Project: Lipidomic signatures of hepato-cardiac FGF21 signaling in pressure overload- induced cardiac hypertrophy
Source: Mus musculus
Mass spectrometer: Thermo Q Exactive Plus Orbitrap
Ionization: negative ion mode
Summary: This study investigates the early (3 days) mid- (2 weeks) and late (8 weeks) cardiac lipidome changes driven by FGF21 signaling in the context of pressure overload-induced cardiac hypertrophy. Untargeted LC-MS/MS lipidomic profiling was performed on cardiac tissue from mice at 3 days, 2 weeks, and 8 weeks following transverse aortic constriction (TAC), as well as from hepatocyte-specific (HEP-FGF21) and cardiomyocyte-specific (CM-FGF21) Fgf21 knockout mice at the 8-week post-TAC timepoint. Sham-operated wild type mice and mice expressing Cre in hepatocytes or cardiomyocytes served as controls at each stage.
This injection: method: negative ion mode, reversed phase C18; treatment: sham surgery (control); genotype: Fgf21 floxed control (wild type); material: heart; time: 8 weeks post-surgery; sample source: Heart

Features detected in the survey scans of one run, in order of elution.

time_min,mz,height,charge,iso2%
2.79,240.9112,4.0e5,-,-
2.79,202.8564,3.5e5,-,-
2.79,274.8960,3.1e5,-,-
2.79,161.9124,3.0e5,-,-
2.79,177.9075,2.8e5,-,-
2.79,557.1518,2.7e5,-,-
2.79,227.9066,2.3e5,-,-
2.79,259.9010,2.2e5,-,-
2.79,156.9798,2.0e5,-,-
2.79,342.8557,1.8e5,-,-
2.79,859.5886,1.6e5,1,-
2.79,190.8583,1.4e5,-,-
2.79,195.8544,1.3e5,-,-
2.79,151.8884,1.3e5,-,-
2.79,243.9529,1.2e5,-,-
2.79,170.8321,1.2e5,-,-
2.79,182.9183,1.1e5,-,-
2.79,256.9064,1.1e5,-,-
2.79,297.1465,1.1e5,-,-
2.79,293.1797,1.0e5,-,-
2.79,234.9292,9.0e4,-,-
2.79,309.1747,8.9e4,-,-
2.79,156.8970,7.6e4,-,-
2.79,353.2012,7.4e4,-,-
2.79,199.8637,7.2e4,-,-
2.79,340.8869,6.5e4,-,-
2.79,401.0058,6.3e4,-,-
2.79,627.0294,6.2e4,-,-
2.82,161.8928,3.7e5,-,-
2.82,184.8630,3.2e5,-,-
2.82,745.6110,2.9e5,-,-
2.82,183.9162,2.6e5,-,-
2.82,164.8879,2.3e5,-,-
2.82,162.8872,2.0e5,-,-
2.82,217.8533,1.9e5,-,-
2.82,197.8513,1.8e5,-,-
2.82,197.8557,1.6e5,-,-
2.82,218.8773,1.3e5,-,-
2.82,226.9086,1.2e5,-,-
2.82,341.8579,1.1e5,-,-
2.82,279.1637,1.1e5,-,-
2.82,185.8631,9.1e4,-,-
2.82,725.6425,9.0e4,-,-
2.82,163.8885,8.9e4,-,-
2.82,196.8781,8.6e4,-,-
2.82,166.8900,7.6e4,-,-
2.82,275.8960,7.2e4,-,-
2.82,160.8877,7.2e4,-,-
2.82,168.8351,6.6e4,-,-
2.82,214.8587,6.6e4,-,-
2.82,403.0217,6.6e4,-,-
2.82,375.8385,6.6e4,-,-
2.82,343.8531,6.2e4,-,-
2.82,348.8412,6.2e4,-,-
2.85,245.0042,7.5e4,-,-
2.85,201.8487,7.3e4,-,-
2.85,583.0402,6.8e4,-,-
2.85,483.0089,6.5e4,-,-
2.85,397.0310,6.4e4,-,-
2.86,455.0143,6.5e4,-,-
2.89,176.8583,7.8e4,-,-
2.93,161.8928,3.5e5,-,-
2.93,330.8577,2.9e5,-,-
2.93,942.5725,7.8e4,-,-
2.96,209.8799,7.7e4,-,-
3.02,492.3464,3.9e5,1,-
3.03,218.8773,1.2e5,-,-
3.05,854.5202,1.4e5,-,-
3.06,178.8577,1.5e5,-,-
3.08,508.3564,6.3e4,-,-
3.09,218.8773,1.2e5,-,-
3.09,210.8479,8.9e4,-,-
3.09,246.8948,6.3e4,-,-
3.10,494.3624,8.8e4,-,-
3.10,176.8583,7.8e4,-,-
3.10,855.5235,6.5e4,-,-
3.10,298.9963,6.2e4,-,-
3.11,839.4879,2.6e5,1,-
3.17,218.8773,1.3e5,-,-
3.18,184.8888,3.6e5,-,-
3.18,178.8577,1.4e5,-,-
3.19,815.4881,2.0e5,1,-
3.20,224.8707,6.2e4,-,-
3.24,178.8577,1.6e5,-,-
3.24,173.8813,9.7e4,-,-
3.25,161.8929,3.5e5,-,-
3.25,236.8415,1.1e5,-,-
3.30,210.8479,7.9e4,-,-
3.32,883.5551,2.0e5,1,-
3.33,206.9720,1.5e5,-,-
3.33,178.8577,1.4e5,-,-
3.35,791.4879,2.1e5,1,-
3.37,624.4252,3.0e5,1,-
3.37,834.5517,8.5e4,1,-
3.38,841.5041,7.0e4,-,-
3.40,650.4413,9.8e4,1,-
3.41,882.5517,3.7e5,-,-
3.41,176.8583,6.6e4,-,-
3.42,219.8748,1.9e5,-,-
3.42,218.8773,1.3e5,-,-
3.43,767.4880,1.4e5,1,-
3.45,794.4990,2.3e5,1,-
3.46,407.2481,2.7e5,-,-
3.46,858.5515,6.9e4,-,-
3.49,161.8929,3.3e5,-,-
3.53,204.8782,1.2e5,-,-
3.53,206.8500,8.5e4,-,-
3.53,821.5178,7.0e4,-,-
3.54,248.8257,4.2e5,-,-
3.54,338.8581,2.5e5,-,-
3.54,207.8778,1.8e5,-,-
3.54,178.8578,1.7e5,-,-
3.54,205.8770,1.2e5,-,-
3.54,210.8479,1.1e5,-,-
3.54,206.8784,9.0e4,-,-
3.54,203.8774,7.6e4,-,-
3.54,230.9881,7.1e4,-,-
3.54,211.8492,6.8e4,-,-
3.54,333.0185,6.5e4,-,-
3.54,293.1797,6.4e4,-,-
3.54,451.0395,6.2e4,-,-
3.55,180.8585,2.6e5,-,-
3.55,176.8582,6.7e4,-,-
3.55,212.9973,6.1e4,-,-
3.57,366.8074,6.4e4,-,-
3.58,171.8842,3.1e5,-,-
3.58,247.8922,1.7e5,-,-
3.58,182.8606,1.2e5,-,-
3.58,192.8554,9.0e4,-,-
3.58,222.8737,8.1e4,-,-
3.58,246.8949,6.1e4,-,-
3.59,179.8591,9.7e4,-,-
3.60,633.4378,1.0e5,-,-
3.61,461.1448,2.0e5,-,-
3.61,460.1456,6.3e4,-,-
3.61,615.1022,6.1e4,-,-
3.63,383.1902,3.9e5,1,-
3.63,399.1848,2.9e5,1,-
3.63,859.5886,2.3e5,-,-
3.63,341.8847,1.7e5,-,-
3.63,458.1454,1.0e5,-,-
3.63,459.1437,9.5e4,-,-
3.63,463.1466,9.2e4,-,-
3.63,455.1463,8.4e4,-,-
3.64,725.6424,7.4e4,-,-
3.66,212.9973,6.1e4,-,-
3.67,806.5358,6.4e4,-,-
3.69,870.5304,2.0e5,1,22
3.69,604.4626,9.6e4,-,-
3.70,330.8576,3.3e5,-,-
3.70,245.9033,6.6e4,-,-
3.72,335.8568,2.6e5,-,-
3.72,178.8577,1.6e5,-,-
3.72,174.8599,1.5e5,-,-
3.72,212.8487,1.4e5,-,-
3.73,333.8567,3.9e5,-,-
3.73,177.8589,1.9e5,-,-
3.73,580.3396,9.1e4,-,-
3.73,182.8556,7.8e4,-,-
3.73,337.8560,7.5e4,-,-
3.73,176.8583,6.9e4,-,-
3.74,161.8928,3.4e5,-,-
3.74,214.8508,6.7e4,-,-
3.76,778.5040,1.7e5,1,-
3.79,218.8773,1.3e5,-,-
3.84,793.5036,4.0e5,1,12
3.84,638.4410,6.3e4,-,-
3.85,218.8773,1.4e5,-,-
3.85,245.8159,8.1e4,-,-
3.86,782.4776,1.9e5,1,-
3.86,662.4649,7.3e4,-,-
3.86,176.8581,6.5e4,-,-
3.87,867.5195,4.2e5,1,15
3.87,843.5194,3.1e5,1,18
3.87,854.4990,1.8e5,-,-
3.87,866.5566,8.3e4,-,-
3.91,819.5196,2.9e5,1,16
3.91,905.5198,8.3e4,1,-
3.91,855.5025,8.1e4,-,-
3.92,330.8577,3.2e5,-,-
3.92,346.1778,1.0e5,-,-
3.92,564.3447,9.6e4,-,-
3.92,804.5199,9.0e4,-,-
3.94,767.4875,6.2e4,-,-
3.95,880.5149,3.3e5,-,-
3.95,178.8578,1.6e5,-,-
3.95,764.4670,9.7e4,1,-
3.99,184.8887,4.2e5,-,-
3.99,304.8661,1.3e5,-,-
4.00,176.8583,7.0e4,-,-
4.01,846.5302,3.2e5,1,13
4.01,218.8773,1.3e5,-,-
4.04,180.8549,6.4e4,-,-
4.05,247.8238,1.3e5,-,-
4.07,161.8929,4.2e5,-,-
4.07,218.8773,1.1e5,-,-
4.07,298.8674,8.4e4,-,-
4.09,830.4992,1.5e5,1,22
4.09,301.8664,9.5e4,-,-
4.09,210.8479,8.8e4,-,-
